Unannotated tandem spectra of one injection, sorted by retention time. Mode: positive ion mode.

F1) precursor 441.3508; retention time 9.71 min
m/z (Th),intensity
107.9697,1.000
360.1265,0.982
317.1659,0.947
140.1106,0.930
386.2478,0.895
355.9313,0.877
280.9649,0.842
359.1687,0.825
104.9861,0.807
401.3367,0.807
197.1504,0.789
198.1652,0.789
223.2106,0.789
387.1746,0.789
425.3588,0.789
177.0726,0.772
275.2644,0.772
347.2883,0.772
184.8909,0.754
399.1755,0.737
115.0582,0.719
439.3271,0.719
147.0825,0.702
352.6712,0.702
397.3035,0.684
194.0357,0.667
207.1153,0.667
238.2323,0.667
335.2909,0.667
362.0801,0.667
248.9765,0.649
438.3190,0.649
308.0531,0.632
312.9481,0.614
313.2014,0.614
405.3783,0.614

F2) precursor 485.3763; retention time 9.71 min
m/z (Th),intensity
485.3824,1.000
186.9963,0.253
483.4657,0.163
483.3219,0.157
201.2366,0.125
147.0849,0.112
389.3453,0.110
333.2913,0.098
123.1123,0.096
215.1796,0.096
195.0869,0.094
339.2788,0.092
401.2730,0.092
222.1631,0.090
315.2812,0.090
436.3729,0.090
101.0565,0.088
129.9947,0.088
228.9859,0.088
235.1947,0.088
348.2525,0.088
420.3475,0.088
449.1805,0.088
324.1736,0.084
151.9772,0.080
395.3084,0.080
403.4029,0.080
176.8001,0.078
183.1436,0.078
277.2640,0.078
392.2109,0.078
401.3487,0.078
295.0120,0.076
340.1951,0.076
349.3109,0.076
263.2090,0.073

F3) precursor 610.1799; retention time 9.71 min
m/z (Th),intensity
355.0716,1.000
267.0016,0.669
310.3170,0.631
356.0712,0.606
281.0502,0.467
147.0663,0.465
239.0944,0.437
282.2808,0.418
299.0630,0.317
299.3109,0.301
607.4214,0.301
311.3178,0.281
285.0103,0.271
565.5706,0.235
227.2052,0.227
151.0447,0.219
326.9764,0.216
490.0539,0.191
327.3350,0.188
418.9913,0.188
415.0374,0.183
225.1578,0.180
400.9810,0.180
221.0892,0.178
357.0676,0.175
281.2989,0.169
283.2820,0.167
225.0448,0.161
282.0492,0.161
286.0101,0.158
309.3242,0.156
149.0492,0.148
344.9756,0.148
177.1070,0.145
159.1069,0.142
194.0661,0.139

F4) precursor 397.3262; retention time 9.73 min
m/z (Th),intensity
397.3291,1.000
123.1166,0.107
185.8961,0.101
395.1660,0.101
345.3307,0.099
184.8934,0.096
243.0858,0.088
315.2352,0.081
148.9769,0.077
187.0093,0.077
231.1044,0.074
315.2008,0.072
321.2479,0.070
311.3004,0.068
314.9105,0.068
325.9804,0.068
349.1212,0.068
219.0324,0.062
377.3424,0.062
129.9905,0.059
323.2862,0.057
246.0295,0.055
199.8708,0.053
392.1911,0.053
126.0866,0.046
189.1063,0.046
194.1159,0.042
172.1693,0.037
308.1054,0.037

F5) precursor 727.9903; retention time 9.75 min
m/z (Th),intensity
685.4375,1.000
686.4397,0.667
687.4477,0.133
177.1122,0.120
377.2078,0.099
261.1323,0.080
188.0987,0.079
133.0857,0.073
166.0930,0.071
184.8912,0.063
210.1213,0.047
315.7404,0.047
269.0006,0.046
442.3332,0.042
314.2511,0.039
385.1788,0.039
687.0259,0.039
113.1380,0.038
239.1417,0.038
146.0930,0.037
333.7816,0.037
611.3338,0.037
195.1175,0.037
373.9011,0.037
499.3268,0.037
243.1560,0.036
290.1739,0.036
426.7973,0.036
144.0809,0.035
162.9094,0.035
292.2690,0.035
336.2711,0.035
338.2285,0.035
568.7856,0.035
236.9848,0.035
401.2690,0.035

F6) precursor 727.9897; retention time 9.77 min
m/z (Th),intensity
685.4383,1.000
686.4363,0.670
687.4368,0.201
177.1133,0.062
725.4761,0.062
685.8078,0.053
314.7765,0.052
155.1016,0.050
688.4493,0.047
687.2657,0.047
599.5471,0.046
210.1162,0.043
230.1593,0.043
228.9800,0.041
252.1509,0.041
49.9900,0.040
162.9576,0.040
188.1042,0.040
306.2271,0.040
253.1418,0.038
559.1570,0.038
346.9068,0.037
141.1742,0.036
299.1764,0.036
323.1505,0.036
704.4496,0.036
221.1329,0.035
347.7777,0.035
529.3712,0.035
325.1052,0.035
361.0403,0.035
561.5341,0.035
102.0705,0.034
319.2730,0.034
468.6942,0.034
726.4659,0.034

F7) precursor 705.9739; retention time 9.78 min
m/z (Th),intensity
607.3925,1.000
551.3294,0.994
663.4551,0.877
495.2676,0.707
608.3978,0.339
552.3320,0.326
664.4616,0.271
496.2723,0.258
665.4654,0.148
439.2045,0.120
188.1037,0.065
177.1157,0.051
122.0644,0.051
133.0831,0.048
440.2131,0.048
210.1192,0.047
609.4041,0.043
227.2064,0.039
333.1831,0.038
167.0779,0.038
703.4719,0.038
102.0670,0.035
162.9170,0.034
168.1127,0.034
411.0149,0.033
553.3378,0.033
639.3528,0.033
124.0828,0.032
166.0960,0.032
228.9847,0.031
243.1498,0.031
266.8942,0.031
303.2591,0.031
134.0921,0.031
155.1014,0.031
327.0765,0.030

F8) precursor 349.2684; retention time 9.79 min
m/z (Th),intensity
104.9927,1.000
186.9957,0.798
184.8923,0.511
268.9995,0.282
276.1691,0.133
185.8901,0.131
124.1293,0.122
319.9234,0.115
204.9574,0.101
91.9897,0.099
122.9997,0.099
207.8829,0.092
308.1368,0.089
347.2074,0.087
105.0819,0.083
166.9823,0.083
347.1803,0.083
128.8548,0.076
161.0189,0.073
225.8744,0.057
184.9835,0.050

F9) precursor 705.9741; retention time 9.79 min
m/z (Th),intensity
607.3901,1.000
663.4525,0.772
551.3315,0.755
495.2662,0.678
608.3955,0.333
552.3337,0.242
664.4609,0.235
496.2695,0.206
439.2063,0.157
665.4525,0.071
440.2047,0.064
144.0810,0.063
553.3447,0.059
133.0883,0.058
609.4004,0.058
663.5494,0.058
177.1255,0.055
703.5079,0.052
497.2780,0.048
419.2433,0.048
227.2111,0.047
557.4008,0.045
383.1400,0.044
540.9920,0.039
565.4895,0.036
413.2633,0.035
102.0645,0.035
188.1139,0.035
328.1814,0.035
496.3343,0.033
284.8311,0.032
423.7258,0.032
552.8316,0.032
499.3621,0.032
623.4556,0.032
168.0972,0.031

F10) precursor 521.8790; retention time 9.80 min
m/z (Th),intensity
173.1604,1.000
520.2712,0.938
519.3829,0.886
519.2563,0.737
375.1747,0.535
385.1746,0.526
179.1689,0.509
225.1159,0.500
145.1020,0.456
520.3703,0.456
394.4429,0.438
441.3746,0.438
307.1196,0.430
308.1194,0.430
310.9882,0.430
282.2762,0.421
330.2596,0.412
332.2284,0.412
499.0511,0.404
297.2430,0.395
346.8071,0.395
363.1592,0.395
372.6587,0.395
182.8961,0.386
335.2300,0.386
105.9930,0.368
226.2092,0.368
447.2943,0.368
259.0189,0.360
357.1544,0.360
443.3415,0.360
421.2979,0.351

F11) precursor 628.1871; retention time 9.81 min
m/z (Th),intensity
355.0724,1.000
223.0660,0.538
299.0634,0.433
356.0706,0.405
281.0532,0.401
285.0123,0.339
359.0301,0.333
371.1016,0.301
357.0688,0.252
267.0026,0.239
225.0460,0.233
341.0203,0.215
286.0085,0.183
224.0669,0.164
282.0532,0.157
207.0348,0.153
372.1050,0.135
358.0689,0.126
268.0008,0.125
342.0236,0.100
167.0585,0.097
360.0351,0.096
283.0480,0.086
300.0643,0.086
297.0843,0.084
385.1799,0.080
429.0921,0.077
301.0620,0.076
361.0282,0.073
373.0942,0.071
343.0189,0.071
268.9789,0.070
226.0493,0.062
227.0424,0.060
149.0463,0.057
374.0850,0.056

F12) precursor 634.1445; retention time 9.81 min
m/z (Th),intensity
358.0714,1.000
634.1533,0.854
385.1852,0.712
226.0459,0.523
282.0549,0.438
283.0496,0.404
287.0085,0.369
357.0695,0.354
371.1063,0.339
286.0146,0.319
223.0634,0.315
281.0550,0.315
310.3079,0.311
228.9838,0.308
302.0660,0.308
224.0698,0.296
361.0143,0.296
225.0629,0.261
433.1214,0.261
356.0807,0.258
299.0721,0.254
359.0641,0.242
65.9831,0.235
301.0601,0.227
374.1068,0.227
209.0318,0.223
372.1014,0.223
377.0946,0.223
549.4017,0.223
355.0729,0.219
431.0964,0.219
360.0501,0.212
631.5438,0.212
593.6058,0.208
631.3720,0.200
164.0863,0.196

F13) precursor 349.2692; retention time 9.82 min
m/z (Th),intensity
104.9919,1.000
186.9954,0.816
184.8910,0.527
269.0033,0.368
347.2014,0.206
127.1515,0.145
188.0001,0.140
346.3433,0.132
279.1706,0.127
105.9929,0.120
195.1365,0.118
231.2219,0.118
174.1302,0.115
276.1422,0.115
185.8970,0.113
162.0928,0.110
329.0243,0.110
347.4285,0.100
267.1818,0.098
121.1036,0.093
78.0825,0.088
129.9857,0.083
223.8940,0.081
279.0909,0.081
291.8946,0.081
321.3115,0.078
187.0417,0.074
298.0590,0.074
207.8883,0.071
105.0511,0.069
142.9420,0.066
184.9859,0.059

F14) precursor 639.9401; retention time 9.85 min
m/z (Th),intensity
133.0860,1.000
228.9860,0.729
144.0788,0.511
166.0919,0.476
310.3119,0.438
188.1051,0.423
124.0846,0.369
155.1013,0.325
186.9963,0.322
221.1344,0.309
543.3840,0.262
613.3511,0.252
513.3837,0.243
527.2997,0.237
265.1640,0.227
177.1167,0.224
173.1015,0.218
469.3470,0.214
570.3110,0.214
485.3421,0.211
221.2060,0.202
471.3189,0.196
497.3806,0.196
569.3364,0.196
377.2317,0.192
233.1031,0.186
397.2466,0.186
74.0434,0.180
200.1316,0.180
374.9116,0.180
401.2835,0.180
175.0924,0.177
178.1240,0.177
243.1520,0.177
210.1199,0.173
595.3356,0.173

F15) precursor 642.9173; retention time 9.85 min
m/z (Th),intensity
642.9249,1.000
133.0862,0.331
144.0767,0.316
377.2180,0.236
513.2557,0.230
569.3119,0.195
333.1822,0.160
465.2719,0.152
422.2419,0.151
221.1365,0.134
399.1830,0.132
232.1389,0.128
89.0568,0.119
210.1199,0.113
145.0847,0.110
336.2516,0.108
499.3676,0.108
188.0988,0.106
591.5911,0.106
605.3920,0.102
197.9770,0.100
213.2260,0.100
527.4595,0.100
228.9774,0.098
457.1863,0.098
386.1878,0.097
587.4245,0.097
177.1203,0.095
186.9971,0.095
413.2902,0.095
441.3325,0.095
557.3929,0.091
478.4113,0.089

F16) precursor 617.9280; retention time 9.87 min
m/z (Th),intensity
166.0895,1.000
615.5696,0.817
144.0797,0.751
177.1121,0.743
133.0876,0.688
188.1020,0.424
377.2140,0.424
102.0701,0.397
371.1635,0.377
615.4360,0.354
266.9017,0.335
469.3769,0.327
134.0869,0.323
333.1928,0.323
457.3024,0.292
129.9862,0.265
421.2237,0.257
385.1665,0.253
558.0121,0.249
111.0762,0.241
609.9061,0.241
540.0046,0.237
419.2191,0.234
184.8904,0.226
124.0832,0.218
289.1584,0.218
111.1181,0.214

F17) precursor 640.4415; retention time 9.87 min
m/z (Th),intensity
625.3925,1.000
133.0852,0.939
569.3061,0.859
177.1129,0.718
309.3335,0.618
310.3108,0.604
513.2577,0.530
327.3376,0.456
254.1636,0.416
175.0981,0.403
515.4174,0.389
309.2990,0.383
251.1073,0.376
481.2771,0.376
385.1605,0.362
269.0012,0.349
457.2046,0.349
606.3460,0.349
144.0792,0.342
330.8584,0.342
451.2671,0.342
166.0881,0.335
501.3439,0.329
413.2010,0.322
598.3823,0.322
599.3983,0.322
263.2047,0.309
102.0620,0.302
231.0551,0.302
282.1448,0.302
324.1829,0.302
443.0257,0.302
555.3992,0.302
132.0728,0.295
383.1767,0.295
570.3135,0.295

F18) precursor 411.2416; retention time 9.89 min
m/z (Th),intensity
329.2444,1.000
330.2479,0.235
361.2998,0.143
220.2134,0.131
369.1356,0.126
137.0948,0.121
184.0807,0.119
297.2318,0.119
221.1883,0.114
382.2512,0.114
109.1004,0.109
237.0605,0.109
305.2837,0.104
326.8093,0.104
104.9914,0.102
392.3513,0.097
371.1594,0.094
353.1407,0.092
172.0018,0.090
264.1704,0.090
153.1311,0.087
376.3190,0.087
331.2544,0.085
265.2121,0.082
334.3183,0.082
309.0965,0.080
370.1296,0.077
239.1470,0.075
289.8796,0.075
312.0647,0.073
409.2657,0.073
371.0100,0.068
397.3695,0.065
325.7533,0.053
366.3748,0.048

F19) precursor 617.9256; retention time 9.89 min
m/z (Th),intensity
615.5724,1.000
265.1774,0.207
221.1423,0.191
540.0056,0.185
615.3613,0.166
146.0973,0.146
541.0273,0.146
393.9876,0.144
168.1044,0.132
615.4736,0.132
429.1736,0.130
615.4634,0.130
227.2050,0.125
314.2464,0.125
597.7690,0.125
140.8809,0.123
155.1060,0.123
177.0881,0.123
250.1785,0.123
289.9474,0.123
232.1266,0.121
283.9547,0.121
422.9880,0.121
566.4244,0.121
199.1287,0.118
375.2275,0.118
611.8489,0.118
177.1119,0.116
144.0734,0.112
350.2022,0.112
133.0964,0.109
477.9828,0.109

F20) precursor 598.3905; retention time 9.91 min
m/z (Th),intensity
517.3792,1.000
269.0011,0.492
596.5059,0.405
519.2488,0.389
232.1376,0.346
210.1218,0.324
331.1700,0.324
519.4100,0.324
328.2201,0.313
299.2545,0.308
515.4089,0.297
133.0801,0.292
461.2812,0.292
229.1942,0.276
284.2634,0.276
333.1866,0.276
431.2318,0.276
587.9069,0.276
107.0847,0.270
135.1091,0.270
158.1597,0.270
445.3816,0.270
595.2050,0.270
594.3514,0.265
596.3980,0.265
233.2338,0.254
327.1942,0.254
477.4291,0.254
104.9919,0.249
283.8445,0.249
451.3606,0.249
96.0910,0.243
329.1430,0.243
422.2686,0.243
466.2990,0.243

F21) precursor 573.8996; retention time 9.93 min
m/z (Th),intensity
133.0828,1.000
166.0897,0.455
144.0755,0.384
184.8871,0.213
177.1140,0.197
571.4788,0.189
334.1931,0.182
513.3749,0.182
210.1218,0.179
128.9244,0.176
499.3562,0.174
569.3245,0.174
95.8669,0.171
571.4147,0.171
122.0660,0.161
134.0980,0.158
195.1279,0.158
377.2192,0.155
294.2021,0.153
211.1174,0.150
473.3968,0.150
126.8511,0.147
147.1158,0.147
234.1822,0.145
258.1740,0.145
175.0998,0.142
502.3448,0.142

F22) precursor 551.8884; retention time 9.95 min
m/z (Th),intensity
133.0853,1.000
144.0817,0.973
177.1111,0.967
166.0930,0.461
184.8889,0.439
473.3427,0.422
313.1867,0.394
471.3434,0.394
425.6671,0.383
507.2700,0.372
377.2180,0.356
102.0652,0.339
281.2975,0.339
223.0733,0.328
324.8400,0.328
333.1912,0.317
386.1857,0.311
478.4682,0.311
497.3706,0.306
235.1327,0.295
467.1873,0.295

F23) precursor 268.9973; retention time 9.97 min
m/z (Th),intensity
104.9913,1.000
186.9980,0.317
111.0806,0.146
267.1816,0.133
189.0512,0.130
151.1469,0.118
191.0689,0.118
184.8938,0.110
213.1362,0.105
135.0952,0.100
189.9436,0.097
212.1676,0.097
173.1121,0.095
252.1612,0.095
106.0010,0.092
185.8956,0.090
231.8542,0.087
107.9673,0.082
222.1417,0.077
211.1349,0.072

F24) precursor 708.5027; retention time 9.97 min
m/z (Th),intensity
495.2638,1.000
551.3298,0.911
607.3904,0.904
663.4539,0.752
608.3959,0.346
664.4538,0.321
552.3301,0.296
496.2701,0.172
439.2047,0.169
609.3989,0.130
553.3397,0.115
665.4641,0.082
519.2661,0.081
383.1435,0.057
663.5364,0.054
440.2059,0.045
495.3309,0.044
705.5009,0.041
520.2641,0.040
666.4684,0.040
497.2697,0.039
554.8905,0.037
392.9308,0.036
110.1081,0.034
532.3683,0.034
600.2272,0.034
184.8919,0.031
518.2617,0.031
309.1269,0.031
367.3463,0.030
551.4354,0.030
600.8607,0.030

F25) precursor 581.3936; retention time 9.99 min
m/z (Th),intensity
581.3987,1.000
282.2805,0.534
281.2957,0.187
299.3063,0.175
537.5369,0.144
507.3266,0.131
283.2837,0.105
538.5378,0.049
519.2646,0.032
300.3086,0.029
508.3395,0.027
406.3305,0.025
520.2684,0.025
496.3286,0.025
122.0990,0.024
550.3757,0.023
495.3199,0.023
157.1335,0.022
579.4490,0.022
186.9960,0.020
328.8941,0.020
446.2843,0.020
552.3866,0.019
264.1996,0.019
430.3114,0.019
549.4362,0.019
190.9751,0.018
326.3818,0.018
383.2901,0.018
459.4529,0.018
224.9960,0.018
188.0572,0.018
367.2013,0.018
477.3704,0.018
271.2795,0.017
281.7545,0.017

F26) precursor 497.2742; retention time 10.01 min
m/z (Th),intensity
497.2816,1.000
413.2653,0.877
441.2116,0.586
495.3002,0.544
413.3100,0.260
301.1425,0.239
442.2195,0.189
414.2629,0.177
186.9979,0.175
364.1858,0.170
481.4609,0.140
237.1892,0.128
149.1367,0.123
459.3250,0.118
418.3875,0.116
309.1230,0.113
235.0461,0.111
366.1656,0.111
191.1348,0.109
277.1771,0.109
357.1918,0.106
171.0019,0.104
465.3323,0.104
228.9771,0.102
386.1568,0.102
172.9839,0.099
108.0768,0.097
160.0585,0.092
201.1035,0.092
223.1683,0.090
365.1693,0.090
329.2332,0.087
495.3756,0.087
385.1526,0.085
189.0151,0.083
445.4026,0.083

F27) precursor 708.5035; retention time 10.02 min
m/z (Th),intensity
607.3905,1.000
663.4573,0.956
551.3276,0.932
495.2676,0.784
664.4589,0.449
496.2706,0.420
608.3948,0.360
552.3336,0.343
609.3943,0.226
383.1435,0.179
439.2007,0.174
440.2220,0.115
521.2853,0.090
553.3396,0.090
705.5117,0.090
663.5901,0.084
358.7117,0.081
708.4962,0.081
99.0393,0.078
495.3375,0.077
518.9906,0.077
531.0372,0.074
187.0088,0.071
283.2585,0.071
519.2684,0.071
355.0753,0.070
324.8568,0.068
466.2292,0.068
666.4456,0.068
419.0385,0.067
667.6430,0.067
406.1942,0.065
665.4634,0.065
288.1725,0.064
384.1548,0.064
658.6868,0.064

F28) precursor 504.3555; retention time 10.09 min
m/z (Th),intensity
347.1807,1.000
291.1150,0.551
404.2422,0.320
348.1821,0.301
403.2379,0.271
459.3002,0.239
235.0552,0.209
502.4072,0.144
236.9872,0.138
236.0578,0.116
405.2316,0.103
51.0813,0.099
271.1682,0.099
502.3291,0.099
361.3000,0.093
365.3024,0.093
501.3722,0.093
502.3854,0.093
137.1159,0.090
149.0954,0.090
181.0849,0.090
292.1550,0.090
262.1866,0.088
165.0887,0.086
190.1629,0.086
275.0360,0.086
292.1169,0.086
460.3130,0.086
377.1985,0.084
255.9742,0.082
343.1256,0.082
423.2117,0.082
445.3817,0.082
460.3869,0.082
485.4047,0.082
501.6034,0.082

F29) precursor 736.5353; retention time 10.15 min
m/z (Th),intensity
733.5427,1.000
734.5455,0.805
736.5419,0.094
733.7841,0.092
357.1392,0.074
178.1188,0.067
164.9303,0.066
184.9154,0.066
722.6772,0.063
615.4047,0.062
123.1143,0.061
340.1574,0.059
474.7520,0.059
733.6536,0.059
734.0760,0.059
227.2086,0.058
345.2152,0.058
244.1640,0.057
734.4262,0.057
582.4089,0.055
718.4923,0.055
157.1310,0.051
450.1870,0.051
547.3873,0.051
552.3392,0.051
733.6322,0.051
184.8938,0.050
409.2699,0.050
477.3639,0.050
549.3756,0.050
599.1557,0.050
734.4639,0.050
186.9898,0.049
251.1990,0.049
703.6718,0.049
698.9692,0.047

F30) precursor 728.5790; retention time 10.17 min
m/z (Th),intensity
685.4354,1.000
686.4330,0.566
687.4372,0.217
133.0863,0.176
177.1137,0.136
728.5897,0.136
712.5386,0.109
688.4601,0.100
197.2252,0.093
265.1772,0.077
299.3096,0.073
528.4057,0.073
184.2130,0.069
185.1507,0.067
684.1965,0.067
726.9548,0.067
125.1366,0.066
371.0332,0.066
671.2446,0.066
711.5692,0.066
724.9617,0.066
427.0903,0.065
724.3568,0.065
726.5513,0.065
168.0271,0.063
255.2334,0.062
199.1709,0.060
687.5868,0.060
712.5790,0.060
155.1878,0.058
348.9568,0.058
686.3307,0.058
183.2077,0.056
233.1731,0.055
266.1716,0.055
178.1188,0.054

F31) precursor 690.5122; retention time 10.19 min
m/z (Th),intensity
690.5143,1.000
687.4390,0.446
605.4269,0.191
444.3183,0.169
686.4366,0.153
266.9087,0.138
551.3246,0.138
688.4352,0.129
359.0317,0.124
383.1346,0.119
495.3432,0.112
631.1318,0.112
396.7399,0.103
422.3465,0.103
611.4797,0.103
670.5495,0.103
184.8890,0.100
257.2548,0.100
372.1603,0.100
525.4982,0.100
548.3510,0.100
687.5587,0.100
358.0305,0.098
360.2313,0.098
386.1788,0.098
467.3599,0.098
657.4272,0.098
664.4769,0.098
361.0356,0.095
485.9789,0.095
607.3985,0.095
647.4769,0.095
671.5197,0.095
142.9895,0.093
299.0690,0.093
599.7792,0.093

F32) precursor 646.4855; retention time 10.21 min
m/z (Th),intensity
646.4940,1.000
557.4446,0.125
644.5294,0.117
155.0069,0.092
165.1780,0.092
643.3237,0.090
389.3246,0.084
320.2461,0.082
324.9175,0.082
389.4541,0.082
401.0087,0.082
177.0190,0.081
267.1716,0.081
347.2426,0.079
486.1249,0.079
136.1233,0.077
443.3023,0.077
644.3530,0.077
211.9795,0.076
163.0535,0.074
315.6791,0.074
605.3724,0.071
562.3380,0.069
80.8692,0.068
455.3190,0.068
562.5314,0.068
133.0849,0.066
197.9938,0.065
499.4005,0.065
625.5435,0.065
160.0634,0.063
565.1213,0.063
588.5576,0.063
313.8622,0.062
580.4426,0.062
640.4168,0.062

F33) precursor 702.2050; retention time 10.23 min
m/z (Th),intensity
355.0713,1.000
359.0290,0.463
223.0661,0.442
356.0729,0.344
299.0632,0.329
429.0910,0.304
341.0191,0.265
281.0540,0.263
357.0712,0.238
285.0123,0.225
371.1015,0.220
267.0007,0.210
342.0194,0.186
372.1027,0.173
225.0465,0.159
224.0662,0.149
360.0297,0.145
297.0838,0.138
430.0922,0.130
373.0971,0.124
149.0465,0.122
300.0640,0.111
147.0656,0.101
283.0512,0.096
446.1226,0.095
282.0551,0.094
207.0336,0.090
358.0649,0.079
361.0259,0.076
167.0560,0.066
445.1205,0.066
431.0888,0.060
240.0995,0.055
268.0004,0.054
208.0367,0.053
221.0827,0.050

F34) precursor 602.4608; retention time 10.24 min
m/z (Th),intensity
602.4693,1.000
519.2642,0.975
520.2557,0.366
599.5154,0.244
600.4433,0.226
599.4485,0.208
357.1486,0.183
521.2743,0.178
517.4197,0.163
295.2399,0.145
328.2056,0.140
183.0193,0.137
261.2761,0.135
446.3809,0.135
169.0003,0.132
255.2327,0.132
312.1491,0.127
414.2490,0.122
445.3312,0.122
185.8901,0.117
407.2649,0.117
111.1162,0.114
599.3113,0.114
200.1064,0.112
569.4764,0.112
599.3892,0.112
132.9909,0.109
175.0351,0.109
444.8571,0.109
371.1786,0.107
459.4145,0.107
473.3925,0.107
518.9905,0.107
239.1963,0.104
455.3107,0.104
480.8851,0.104

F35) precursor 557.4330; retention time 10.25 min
m/z (Th),intensity
557.4411,1.000
555.4044,0.027
555.4161,0.025
476.3958,0.024
555.4825,0.024
322.9388,0.022
245.8949,0.022
553.7471,0.021
400.3365,0.019
322.9134,0.018
133.0842,0.018
192.1452,0.018
454.7512,0.018
478.8730,0.017
142.9372,0.017
554.3831,0.017
184.9002,0.017
398.1790,0.017
415.3307,0.017
540.4221,0.017
468.3272,0.016
500.6772,0.016
520.2556,0.016
503.3861,0.016
236.9903,0.015
297.3006,0.015
412.9795,0.015
424.9578,0.015
542.3978,0.015
278.2940,0.015
292.0236,0.015
345.8364,0.015
391.2103,0.015
477.3678,0.015
129.9949,0.015
161.0286,0.015

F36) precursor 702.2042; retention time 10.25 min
m/z (Th),intensity
355.0714,1.000
299.0617,0.429
359.0296,0.393
429.0890,0.370
371.1035,0.331
223.0656,0.312
285.0122,0.311
357.0723,0.298
341.0202,0.272
356.0744,0.266
267.0012,0.261
430.0904,0.229
372.0942,0.174
225.0456,0.173
297.0856,0.173
281.0521,0.164
224.0650,0.150
286.0115,0.139
226.0432,0.138
287.0172,0.135
445.1405,0.122
301.0594,0.120
342.0178,0.119
300.0632,0.116
207.0357,0.114
343.0170,0.107
149.0468,0.102
282.0594,0.100
446.1175,0.099
298.0860,0.098
147.0707,0.095
358.0714,0.084
344.0300,0.083
373.0945,0.079
445.1155,0.078
431.0729,0.073

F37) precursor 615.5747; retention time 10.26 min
m/z (Th),intensity
615.5783,1.000
371.1683,0.165
613.5516,0.143
334.1478,0.127
123.1164,0.122
613.4579,0.120
576.3974,0.114
348.9236,0.110
104.9940,0.108
129.9948,0.108
531.3950,0.108
535.3813,0.105
540.8798,0.105
133.0855,0.101
343.0206,0.101
372.1642,0.099
280.1921,0.097
309.1982,0.097
377.2721,0.095
475.3851,0.095
234.1577,0.093
335.0171,0.093
537.2418,0.093
545.4121,0.093
357.0718,0.091
479.0471,0.091
162.9090,0.089
517.3071,0.089
313.0846,0.086
507.3941,0.086
575.5384,0.086
613.3891,0.086
162.9978,0.084
402.2924,0.084
510.3071,0.084
531.4308,0.084

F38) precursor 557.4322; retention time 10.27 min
m/z (Th),intensity
557.4361,1.000
177.0976,0.087
282.0506,0.087
555.4493,0.083
133.0825,0.082
301.2044,0.077
137.0901,0.076
427.3425,0.076
460.4291,0.076
191.1841,0.073
283.2750,0.073
344.1369,0.073
242.8389,0.070
95.0857,0.069
119.1006,0.069
121.1012,0.069
306.1806,0.069
357.0487,0.069
376.8275,0.069
519.2655,0.069
555.3572,0.069
221.2089,0.067
255.1220,0.067
299.2509,0.067
433.9072,0.067
453.8689,0.067
555.4087,0.067
129.9855,0.066
475.3665,0.066
169.0286,0.064
179.1418,0.064
207.0974,0.064
213.2230,0.064
293.2205,0.064
371.1707,0.064
479.8780,0.064

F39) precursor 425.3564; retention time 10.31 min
m/z (Th),intensity
425.3617,1.000
261.1505,0.067
341.1664,0.064
297.2556,0.051
213.1446,0.049
245.0719,0.049
335.1840,0.049
184.8897,0.048
247.0151,0.047
357.2816,0.047
129.9877,0.046
343.1306,0.045
166.1300,0.044
266.9050,0.043
343.2079,0.041
385.1606,0.041
347.2239,0.039
422.4930,0.039
275.1247,0.038
423.2080,0.037
403.1976,0.036
408.2081,0.036
255.1473,0.035
295.9439,0.034
390.1602,0.027
404.3723,0.027
406.7189,0.027
422.7539,0.027
296.2152,0.026
381.2718,0.026

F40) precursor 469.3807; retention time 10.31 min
m/z (Th),intensity
469.3832,1.000
385.1866,0.118
184.8854,0.108
393.3876,0.108
174.1337,0.106
133.0825,0.102
204.9225,0.102
289.2771,0.100
467.8273,0.094
279.1767,0.088
295.0859,0.088
421.3842,0.083
268.8871,0.081
467.4274,0.079
322.2561,0.077
304.9743,0.075
315.2869,0.075
385.3362,0.075
386.1881,0.073
403.3578,0.073
119.0030,0.071
149.0928,0.071
206.1855,0.071
324.1615,0.071
135.1205,0.069
190.9752,0.069
387.2578,0.069
441.3741,0.067
192.9892,0.063
247.0901,0.063
465.2589,0.061
144.9769,0.059
393.3561,0.059
241.3012,0.057
467.3715,0.057

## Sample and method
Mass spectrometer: impact
Sample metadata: method: injection 20 uL; extract: carbon solid-phase filter; material: sea surface water
Study: CAICE CARB C18 Aerosol Headspace Samples Maxis Impact LCMS Runs
MassIVE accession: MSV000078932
